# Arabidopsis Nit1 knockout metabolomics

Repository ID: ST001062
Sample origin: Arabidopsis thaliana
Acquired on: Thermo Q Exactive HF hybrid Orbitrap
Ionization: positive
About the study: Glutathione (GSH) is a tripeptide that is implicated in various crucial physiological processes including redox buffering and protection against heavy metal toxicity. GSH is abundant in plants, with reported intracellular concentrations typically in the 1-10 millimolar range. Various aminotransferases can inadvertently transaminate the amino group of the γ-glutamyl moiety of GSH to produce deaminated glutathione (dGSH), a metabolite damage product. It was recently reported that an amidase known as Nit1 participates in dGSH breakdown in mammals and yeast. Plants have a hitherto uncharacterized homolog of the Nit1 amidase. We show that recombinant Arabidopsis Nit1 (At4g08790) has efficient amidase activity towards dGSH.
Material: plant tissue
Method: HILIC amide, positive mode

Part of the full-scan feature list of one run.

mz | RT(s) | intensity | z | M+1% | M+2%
131.2051 | 519 | 1.4e6 | - | - | -
381.0799 | 519 | 1.3e6 | - | - | -
129.0548 | 519 | 1.1e6 | - | - | -
132.6391 | 519 | 9.8e5 | - | - | -
240.0903 | 519 | 2.4e6 | - | - | -
163.0714 | 520 | 1.5e6 | - | - | -
280.1143 | 520 | 9.9e5 | - | - | -
385.1294 | 520 | 7.6e6 | - | - | -
218.1139 | 520 | 3.9e6 | - | - | -
171.0765 | 520 | 3.8e6 | - | - | -
130.0558 | 520 | 3.4e6 | - | - | -
130.0453 | 520 | 2.7e6 | - | - | -
279.1013 | 520 | 2.5e6 | - | - | -
361.1835 | 520 | 1.2e6 | - | - | -
149.0577 | 520 | 8.6e6 | 1 | 5 | -
133.0685 | 520 | 5.3e6 | - | - | -
145.8835 | 520 | 3.0e6 | - | - | -
85.0285 | 520 | 2.8e6 | - | - | -
150.2861 | 520 | 2.8e6 | - | - | -
87.0634 | 520 | 2.2e6 | - | - | -
153.0918 | 520 | 1.9e6 | - | - | -
490.1773 | 520 | 1.3e6 | - | - | -
293.1168 | 520 | 1.2e6 | - | - | -
105.0740 | 520 | 1.2e6 | - | - | -
131.0341 | 521 | 4.0e6 | - | - | -
148.5588 | 521 | 1.5e6 | - | - | -
147.5656 | 521 | 1.4e6 | - | - | -
130.0423 | 521 | 1.2e6 | - | - | -
148.5564 | 521 | 1.5e6 | - | - | -
163.0796 | 522 | 1.4e6 | - | - | -
145.8855 | 522 | 1.3e6 | - | - | -
71.5215 | 522 | 1.2e6 | - | - | -
125.0429 | 522 | 1.1e6 | - | - | -
305.1347 | 522 | 2.5e6 | - | - | -
217.1298 | 522 | 1.8e6 | - | - | -
293.1346 | 522 | 1.3e6 | - | - | -
214.1665 | 522 | 5.0e6 | 1 | 7 | -
172.1447 | 522 | 3.2e6 | - | - | -
201.1600 | 522 | 2.1e6 | - | - | -
368.7342 | 523 | 2.3e6 | 2 | 42 | -
131.1293 | 523 | 5.7e6 | - | - | -
70.0652 | 523 | 3.3e6 | - | - | -
114.0552 | 523 | 2.9e6 | - | - | -
185.1650 | 523 | 1.8e6 | - | - | -
218.0665 | 523 | 1.3e6 | - | - | -
160.0739 | 523 | 1.2e6 | - | - | -
142.0978 | 523 | 1.2e6 | - | - | -
116.0708 | 523 | 6.4e6 | - | - | -
177.1003 | 523 | 5.5e6 | - | - | -
280.0853 | 523 | 5.2e6 | 1 | 10 | -
214.0593 | 523 | 5.1e6 | - | - | -
198.0852 | 523 | 5.0e6 | - | - | -
321.1772 | 523 | 3.7e6 | 1 | 15 | -
133.0973 | 523 | 2.2e6 | - | - | -
130.0977 | 523 | 1.4e6 | - | - | -
158.0927 | 523 | 1.1e6 | - | - | -
232.2023 | 524 | 5.2e6 | 1 | 11 | -
115.0868 | 524 | 3.1e6 | - | - | -
441.1557 | 524 | 1.4e6 | - | - | -
74.0601 | 524 | 1.1e6 | - | - | -
98.0602 | 524 | 1.1e6 | - | - | -
147.1494 | 524 | 9.6e5 | - | - | -
425.2035 | 524 | 9.5e5 | - | - | -
100.0758 | 524 | 7.8e6 | - | - | -
280.1440 | 524 | 3.1e6 | - | - | -
194.1543 | 524 | 1.4e6 | - | - | -
250.0925 | 524 | 1.4e6 | - | - | -
72.0810 | 524 | 1.1e6 | - | - | -
224.1132 | 524 | 1.0e6 | - | - | -
291.1303 | 525 | 4.1e6 | 1 | 16 | -
230.1139 | 525 | 1.1e6 | - | - | -
171.1494 | 525 | 7.3e6 | 1 | 9 | -
301.1697 | 525 | 4.9e6 | 1 | 14 | -
202.1666 | 525 | 2.9e6 | - | - | -
189.1732 | 525 | 2.7e6 | - | - | -
391.1592 | 525 | 2.1e6 | - | - | -
456.1632 | 525 | 1.4e6 | - | - | -
198.0973 | 526 | 2.1e6 | - | - | -
244.2023 | 526 | 2.9e6 | 1 | 14 | -
198.0529 | 526 | 1.9e6 | - | - | -
425.1165 | 526 | 1.2e6 | - | - | -
389.1564 | 526 | 1.0e6 | - | - | -
277.1398 | 526 | 5.8e6 | 1 | 12 | -
264.1082 | 526 | 4.3e6 | 1 | 13 | -
277.1874 | 526 | 4.2e6 | - | - | -
431.1196 | 526 | 3.2e6 | - | - | -
118.0864 | 526 | 2.6e6 | - | - | -
124.0871 | 526 | 2.4e6 | - | - | -
315.1012 | 526 | 2.1e6 | - | - | -
238.0924 | 526 | 1.6e6 | - | - | -
337.1610 | 526 | 1.5e6 | - | - | -
322.1071 | 526 | 1.5e6 | - | - | -
238.0453 | 526 | 1.5e6 | - | - | -
254.0193 | 526 | 1.1e6 | - | - | -
147.0835 | 526 | 9.5e5 | - | - | -
234.0976 | 527 | 4.3e6 | 1 | 12 | -
296.1344 | 527 | 1.7e6 | - | - | -
132.0479 | 527 | 1.4e6 | - | - | -
280.1031 | 527 | 6.6e6 | - | - | -
88.0758 | 527 | 5.8e6 | 1 | 5 | -
344.1392 | 527 | 2.6e6 | - | - | -
230.1867 | 527 | 1.6e6 | - | - | -
291.1192 | 527 | 1.5e6 | - | - | -
279.1687 | 527 | 1.2e6 | - | - | -
428.0981 | 527 | 1.1e6 | - | - | -
259.2133 | 527 | 9.6e5 | - | - | -
360.1505 | 528 | 4.3e6 | 1 | 17 | -
246.0612 | 528 | 2.5e6 | - | - | -
321.1296 | 528 | 2.2e6 | - | - | -
204.1478 | 528 | 1.5e6 | - | - | -
146.1653 | 528 | 1.0e6 | - | - | -
66.0684 | 529 | 8.3e6 | - | - | -
524.5218 | 529 | 6.0e6 | - | - | -
615.2416 | 529 | 3.6e6 | 1 | 26 | -
476.3070 | 529 | 1.3e6 | - | - | -
130.7168 | 530 | 7.8e6 | - | - | -
131.5436 | 530 | 7.3e6 | - | - | -
178.0356 | 530 | 6.2e6 | - | - | -
129.3136 | 530 | 4.6e6 | 1 | 12 | -
132.9838 | 530 | 4.3e6 | - | - | -
297.2280 | 530 | 3.3e6 | - | - | -
115.0997 | 530 | 3.3e6 | - | - | -
73.0637 | 530 | 2.0e6 | - | - | -
97.0762 | 530 | 6.2e6 | - | - | -
524.5352 | 530 | 3.0e6 | - | - | -
524.5080 | 530 | 2.9e6 | - | - | -
189.1731 | 530 | 2.8e6 | - | - | -
190.1825 | 530 | 1.4e6 | - | - | -
153.1113 | 530 | 1.3e6 | - | - | -
132.9822 | 531 | 4.7e6 | - | - | -
248.2084 | 531 | 1.6e6 | - | - | -
263.0335 | 531 | 1.5e6 | - | - | -
577.4694 | 531 | 1.5e6 | - | - | -
162.0763 | 532 | 7.0e6 | - | - | -
333.2724 | 532 | 3.7e6 | - | - | -
261.2514 | 532 | 2.7e6 | - | - | -
433.2648 | 532 | 2.4e6 | - | - | -
98.9843 | 532 | 2.2e6 | - | - | -
118.0652 | 532 | 2.0e6 | - | - | -
131.1028 | 532 | 7.4e6 | - | - | -
173.0212 | 532 | 3.8e6 | - | - | -
180.0326 | 533 | 9.6e5 | - | - | -
180.0869 | 533 | 5.0e6 | - | - | -
130.7183 | 533 | 2.1e6 | - | - | -
217.0823 | 533 | 1.2e6 | - | - | -
232.1197 | 534 | 1.5e6 | - | - | -
100.0758 | 534 | 7.3e6 | 1 | 8 | -
348.0708 | 535 | 4.5e6 | 1 | 9 | -
146.0813 | 535 | 1.7e6 | - | - | -
228.1710 | 535 | 1.5e6 | - | - | -
289.1511 | 535 | 4.9e6 | 1 | 12 | -
301.1148 | 535 | 3.7e6 | 1 | 14 | -
233.1611 | 535 | 2.0e6 | 1 | 9 | -
287.1353 | 535 | 1.9e6 | - | - | -
232.2023 | 535 | 1.6e6 | - | - | -
336.0963 | 535 | 1.2e6 | - | - | -
449.1918 | 535 | 1.1e6 | - | - | -
581.1659 | 535 | 9.8e5 | - | - | -
170.0926 | 535 | 5.7e6 | 1 | 6 | -
252.1080 | 535 | 3.9e6 | 1 | 10 | -
176.1032 | 535 | 3.4e6 | - | - | -
151.6257 | 535 | 2.4e6 | 2 | 15 | -
172.0718 | 535 | 1.9e6 | - | - | -
296.1344 | 535 | 1.3e6 | - | - | -
234.0976 | 535 | 1.1e6 | - | - | -
159.0766 | 536 | 1.1e6 | - | - | -
277.1873 | 536 | 1.0e6 | - | - | -
471.1043 | 537 | 7.3e6 | 1 | 20 | 12
353.1559 | 537 | 3.9e6 | - | - | -
615.1756 | 537 | 2.7e6 | 1 | 27 | -
77.0211 | 537 | 2.4e6 | - | - | -
204.1478 | 537 | 2.3e6 | - | - | -
330.0735 | 537 | 2.3e6 | - | - | -
244.2024 | 537 | 1.8e6 | - | - | -
90.0551 | 537 | 1.6e6 | - | - | -
77.0225 | 537 | 1.5e6 | - | - | -
179.0487 | 537 | 1.4e6 | - | - | -
346.0476 | 537 | 1.3e6 | - | - | -
286.1135 | 537 | 2.8e6 | 1 | 11 | -
282.1187 | 537 | 2.2e6 | 1 | 13 | -
256.1295 | 537 | 1.9e6 | - | - | -
338.1086 | 537 | 1.3e6 | - | - | -
100.0758 | 537 | 7.6e6 | - | - | -
168.9899 | 537 | 2.1e6 | - | - | -
171.1493 | 537 | 1.7e6 | - | - | -
288.0653 | 537 | 1.5e6 | - | - | -
296.0979 | 537 | 9.9e5 | - | - | -
187.1444 | 538 | 2.4e6 | - | - | -
156.0421 | 538 | 1.8e6 | - | - | -
291.1190 | 538 | 8.0e6 | 1 | 11 | -
174.1603 | 538 | 7.8e6 | 1 | 8 | -
170.0578 | 538 | 7.3e6 | 1 | 5 | -
251.0699 | 538 | 5.8e6 | 1 | 9 | -
273.1084 | 538 | 3.0e6 | 1 | 10 | -
77.2806 | 538 | 2.0e6 | - | - | -
198.0891 | 538 | 1.4e6 | - | - | -
218.1139 | 538 | 9.7e5 | - | - | -
100.0758 | 539 | 7.6e6 | - | - | -
205.0822 | 539 | 7.4e6 | 1 | 8 | -
231.0979 | 539 | 6.0e6 | 1 | 10 | -
88.0758 | 539 | 5.4e6 | - | - | -
325.0435 | 539 | 2.5e6 | 1 | 12 | -
746.2356 | 540 | 1.3e6 | 1 | 27 | -
212.1051 | 540 | 9.7e5 | - | - | -
258.1452 | 540 | 3.6e6 | 1 | 14 | -
339.1086 | 540 | 3.4e6 | 1 | 10 | -
289.1511 | 540 | 2.9e6 | 1 | 17 | -
288.2286 | 540 | 1.0e6 | - | - | -
184.0917 | 540 | 1.0e6 | - | - | -
61.0219 | 541 | 1.2e6 | - | - | -
245.0902 | 541 | 1.2e6 | - | - | -
427.1591 | 541 | 1.0e6 | - | - | -
187.0712 | 541 | 2.7e6 | - | - | -
193.1318 | 542 | 7.8e6 | 2 | 17 | -
188.1507 | 542 | 7.6e6 | - | - | -
353.1242 | 542 | 5.2e6 | 1 | 12 | -
118.0653 | 542 | 1.8e6 | - | - | -
199.1316 | 542 | 1.6e6 | - | - | -
206.1523 | 543 | 6.9e6 | 2 | 28 | -
550.2061 | 543 | 6.1e6 | 1 | 17 | -
91.7829 | 543 | 3.1e6 | - | - | -
206.0554 | 543 | 2.8e6 | - | - | -
222.0294 | 543 | 2.4e6 | - | - | -
492.1960 | 543 | 5.2e6 | 1 | 20 | -
233.1612 | 543 | 4.9e6 | - | - | -
184.7629 | 543 | 2.5e6 | - | - | -
183.3890 | 543 | 2.5e6 | - | - | -
91.7848 | 543 | 1.9e6 | - | - | -
402.2368 | 543 | 1.4e6 | - | - | -
219.1706 | 543 | 5.4e6 | - | - | -
187.1640 | 543 | 2.2e6 | - | - | -
104.1072 | 543 | 1.9e6 | - | - | -
125.0000 | 544 | 5.1e6 | - | - | -
185.0710 | 544 | 5.1e6 | - | - | -
86.0965 | 544 | 2.5e6 | - | - | -
304.1509 | 544 | 2.4e6 | - | - | -
181.0620 | 544 | 2.1e6 | - | - | -
187.1604 | 544 | 2.0e6 | - | - | -
242.0776 | 544 | 1.0e6 | - | - | -
91.0583 | 544 | 4.2e6 | - | - | -
136.0575 | 544 | 2.5e6 | - | - | -
119.0532 | 544 | 2.5e6 | - | - | -
181.0586 | 544 | 2.0e6 | - | - | -
135.0420 | 544 | 1.5e6 | - | - | -
183.3865 | 544 | 1.1e6 | - | - | -
70.0289 | 544 | 9.6e5 | - | - | -
323.1089 | 545 | 1.9e6 | - | - | -
273.1084 | 545 | 8.8e6 | - | - | -
77.2820 | 545 | 4.0e6 | - | - | -
219.0978 | 545 | 3.0e6 | - | - | -
261.0544 | 545 | 2.6e6 | - | - | -
162.0762 | 546 | 2.9e6 | - | - | -
180.0870 | 546 | 2.6e6 | - | - | -
233.6550 | 546 | 1.6e6 | - | - | -
66.0684 | 546 | 5.0e6 | - | - | -
260.1973 | 546 | 2.3e6 | - | - | -
77.2806 | 547 | 6.4e6 | - | - | -
72.0809 | 547 | 6.1e6 | - | - | -
300.1195 | 547 | 5.9e6 | - | - | -
292.1223 | 547 | 3.1e6 | - | - | -
359.2283 | 547 | 2.5e6 | - | - | -
60.0559 | 547 | 1.9e6 | - | - | -
97.0762 | 547 | 1.6e6 | - | - | -
222.0610 | 547 | 1.2e6 | - | - | -
131.5424 | 547 | 1.1e6 | - | - | -
130.7181 | 547 | 1.1e6 | - | - | -
274.1118 | 547 | 9.8e5 | - | - | -
98.9843 | 547 | 7.6e6 | - | - | -
142.0266 | 547 | 5.4e6 | - | - | -
163.0715 | 547 | 2.1e6 | - | - | -
132.9824 | 547 | 1.1e6 | - | - | -
172.1208 | 547 | 5.6e6 | 2 | 16 | -
343.2343 | 547 | 3.8e6 | 1 | 14 | -
142.0266 | 548 | 6.3e6 | - | - | -
118.0653 | 548 | 1.8e6 | - | - | -
174.1603 | 548 | 1.1e6 | - | - | -
238.0923 | 549 | 6.0e6 | - | - | -
342.1399 | 549 | 5.7e6 | 1 | 11 | 17
130.0864 | 549 | 3.0e6 | - | - | -
337.1610 | 549 | 1.7e6 | - | - | -
324.1292 | 549 | 1.3e6 | - | - | -
263.0879 | 549 | 1.2e6 | - | - | -
358.2105 | 549 | 1.2e6 | - | - | -
252.1080 | 549 | 3.9e6 | 1 | 12 | -
360.1506 | 549 | 2.4e6 | - | - | -
270.1006 | 549 | 1.3e6 | - | - | -
188.1509 | 549 | 1.3e6 | - | - | -
158.0272 | 549 | 6.7e6 | - | - | -
98.9843 | 549 | 6.6e6 | - | - | -
190.1321 | 549 | 1.2e6 | - | - | -
190.1575 | 550 | 5.8e6 | - | - | -
321.1296 | 550 | 4.9e6 | - | - | -
84.0809 | 550 | 3.0e6 | - | - | -
276.1193 | 550 | 2.6e6 | - | - | -
128.0707 | 551 | 7.7e6 | 1 | 9 | -
233.1611 | 551 | 1.6e6 | - | - | -
266.0875 | 551 | 1.6e6 | - | - | -
124.0961 | 551 | 1.9e6 | - | - | -
61.0399 | 552 | 1.4e6 | - | - | -
244.1660 | 552 | 1.3e6 | - | - | -
395.1303 | 552 | 1.1e6 | - | - | -
202.0712 | 552 | 9.6e5 | - | - | -
434.1873 | 553 | 6.5e6 | 1 | 21 | -
259.0928 | 553 | 5.7e6 | 1 | 11 | -
232.0818 | 553 | 1.9e6 | - | - | -
177.0872 | 553 | 1.9e6 | - | - | -
184.0639 | 553 | 1.7e6 | - | - | -
417.1608 | 553 | 1.6e6 | - | - | -
255.1078 | 553 | 1.4e6 | - | - | -
274.0924 | 553 | 1.2e6 | - | - | -
550.1984 | 553 | 1.2e6 | 1 | 29 | -
211.0716 | 553 | 1.0e6 | - | - | -
305.1460 | 553 | 9.6e5 | - | - | -
256.0853 | 553 | 7.9e6 | 1 | 9 | 4
439.1427 | 553 | 1.2e6 | - | - | -
492.1931 | 553 | 1.3e6 | - | - | -
173.1399 | 553 | 1.1e6 | - | - | -
147.0766 | 554 | 7.8e6 | - | - | -
312.1185 | 554 | 3.5e6 | - | - | -
118.0864 | 554 | 3.1e6 | - | - | -
293.0982 | 554 | 3.1e6 | - | - | -
270.1078 | 554 | 1.1e6 | - | - | -
235.0928 | 554 | 9.5e5 | - | - | -
260.1721 | 555 | 1.8e6 | - | - | -
130.0501 | 555 | 6.4e6 | 1 | 6 | -
77.5266 | 555 | 1.9e6 | - | - | -
256.1295 | 555 | 1.5e6 | - | - | -
77.5281 | 555 | 1.1e6 | - | - | -
247.1404 | 555 | 1.1e6 | - | - | -
263.0879 | 555 | 1.8e6 | - | - | -
184.0832 | 555 | 1.7e6 | - | - | -
275.1354 | 556 | 4.3e6 | 1 | 12 | -
100.0758 | 557 | 7.0e6 | - | - | -
88.0758 | 557 | 5.2e6 | - | - | -
204.0870 | 557 | 4.7e6 | 1 | 10 | -
338.1562 | 557 | 4.1e6 | 1 | 16 | -
364.1178 | 557 | 3.4e6 | - | - | -
367.1399 | 557 | 1.7e6 | - | - | -
431.2619 | 557 | 1.1e6 | - | - | -
307.0964 | 557 | 8.4e6 | 1 | 11 | -
263.1718 | 557 | 3.9e6 | 1 | 15 | -
470.1446 | 557 | 1.7e6 | 1 | 18 | -
295.0600 | 558 | 3.0e6 | 1 | 11 | -
296.0301 | 558 | 1.3e6 | - | - | -
157.0745 | 558 | 2.0e6 | - | - | -
165.0737 | 559 | 3.6e6 | - | - | -
84.0445 | 559 | 3.1e6 | 1 | 4 | -
74.0601 | 559 | 2.8e6 | - | - | -
74.0239 | 559 | 1.7e6 | - | - | -
347.1406 | 559 | 1.5e6 | - | - | -
165.0710 | 559 | 9.7e5 | - | - | -
103.0584 | 560 | 7.6e6 | 1 | 12 | -
100.0758 | 560 | 7.3e6 | - | - | -
302.0639 | 560 | 1.3e6 | - | - | -
111.0554 | 560 | 1.3e6 | - | - | -
170.0926 | 561 | 6.8e6 | 1 | 8 | -
130.0501 | 562 | 4.8e6 | - | - | -
342.1400 | 562 | 4.1e6 | 1 | 20 | -
259.1292 | 562 | 2.4e6 | - | - | -
406.1462 | 562 | 1.9e6 | - | - | -
388.1818 | 562 | 1.8e6 | - | - | -
219.0978 | 562 | 1.1e6 | - | - | -
284.0532 | 562 | 1.1e6 | - | - | -
420.1633 | 562 | 1.0e6 | - | - | -
476.1615 | 562 | 1.0e6 | - | - | -
184.0835 | 562 | 1.0e6 | - | - | -
343.1240 | 562 | 7.6e6 | 1 | 13 | -
277.1511 | 562 | 4.9e6 | - | - | -
365.1059 | 562 | 1.5e6 | - | - | -
181.0708 | 562 | 1.5e6 | - | - | -
307.1980 | 563 | 4.2e6 | 1 | 10 | -
248.1973 | 563 | 1.5e6 | - | - | -
293.1822 | 563 | 9.6e5 | - | - | -
114.1028 | 564 | 3.1e6 | - | - | -
187.1262 | 564 | 1.4e6 | - | - | -
621.3198 | 564 | 1.0e6 | - | - | -
60.0560 | 564 | 9.5e5 | - | - | -
158.0925 | 564 | 7.7e6 | 1 | 5 | -
523.3431 | 564 | 7.1e6 | 1 | 20 | -
70.0655 | 564 | 4.0e6 | - | - | -
172.3216 | 564 | 2.8e6 | - | - | -
177.9850 | 564 | 2.7e6 | - | - | -
697.4544 | 564 | 2.1e6 | - | - | -
87.3058 | 564 | 1.4e6 | - | - | -
373.2447 | 565 | 1.6e6 | - | - | -
157.1084 | 565 | 1.7e6 | - | - | -
197.1013 | 565 | 1.3e6 | - | - | -
191.0664 | 566 | 1.0e6 | - | - | -
174.4846 | 566 | 2.3e6 | - | - | -
175.7575 | 566 | 2.2e6 | - | - | -
112.0871 | 566 | 1.7e6 | - | - | -
243.0268 | 567 | 4.8e6 | - | - | -
205.1299 | 567 | 2.0e6 | - | - | -
207.0055 | 567 | 1.7e6 | - | - | -
278.0639 | 567 | 1.5e6 | - | - | -
261.0374 | 567 | 1.0e6 | - | - | -
174.4814 | 567 | 1.8e6 | - | - | -
145.0497 | 567 | 1.6e6 | - | - | -
260.0535 | 567 | 1.3e6 | - | - | -
306.2027 | 567 | 1.2e6 | - | - | -
